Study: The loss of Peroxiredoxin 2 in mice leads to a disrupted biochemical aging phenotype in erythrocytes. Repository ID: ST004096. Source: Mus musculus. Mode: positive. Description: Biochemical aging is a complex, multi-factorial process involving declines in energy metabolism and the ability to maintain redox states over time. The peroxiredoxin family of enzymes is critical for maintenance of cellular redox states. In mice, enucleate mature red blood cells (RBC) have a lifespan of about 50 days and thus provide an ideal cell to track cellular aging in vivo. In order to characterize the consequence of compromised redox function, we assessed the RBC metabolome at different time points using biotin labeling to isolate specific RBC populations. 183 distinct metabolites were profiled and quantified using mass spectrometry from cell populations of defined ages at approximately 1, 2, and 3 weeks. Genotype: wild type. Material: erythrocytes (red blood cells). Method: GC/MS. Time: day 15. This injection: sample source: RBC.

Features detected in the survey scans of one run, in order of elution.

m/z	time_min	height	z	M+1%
92.1	3.18	1.2e5	-	-
105.1	3.18	1.2e5	-	-
138.2	3.18	9.0e4	-	-
123.0	3.18	7.2e4	-	-
98.5	3.18	7.1e4	-	-
64.0	3.18	7.0e4	-	-
108.9	3.18	6.5e4	-	-
140.9	3.18	6.3e4	-	-
106.9	3.18	6.1e4	-	-
177.7	3.18	6.1e4	-	-
52.1	3.19	2.7e5	-	-
137.0	3.19	2.6e5	-	-
79.0	3.19	2.3e5	-	-
143.0	3.19	1.4e5	-	-
103.2	3.19	1.4e5	-	-
51.1	3.19	1.0e5	-	-
50.4	3.19	9.3e4	-	-
125.0	3.19	7.1e4	-	-
92.4	3.19	9.1e4	-	-
130.3	3.20	6.9e4	-	-
96.1	3.22	1.2e5	-	-
221.3	3.22	6.2e4	-	-
281.7	3.22	7.9e4	-	-
54.4	3.24	6.6e4	-	-
185.7	3.25	6.2e4	-	-
206.5	3.25	1.5e5	-	-
186.8	3.25	1.3e5	-	-
205.8	3.25	7.9e4	-	-
120.9	3.26	6.9e4	-	-
282.1	3.27	9.6e4	-	-
103.0	3.27	6.7e4	-	-
175.1	3.27	1.2e5	-	-
130.2	3.27	8.7e4	-	-
133.1	3.28	2.2e5	-	-
158.3	3.28	7.2e4	-	-
83.2	3.29	1.1e5	-	-
117.1	3.29	2.2e5	1	11
114.1	3.29	6.5e4	-	-
118.3	3.29	6.4e4	-	-
61.1	3.30	9.5e4	-	-
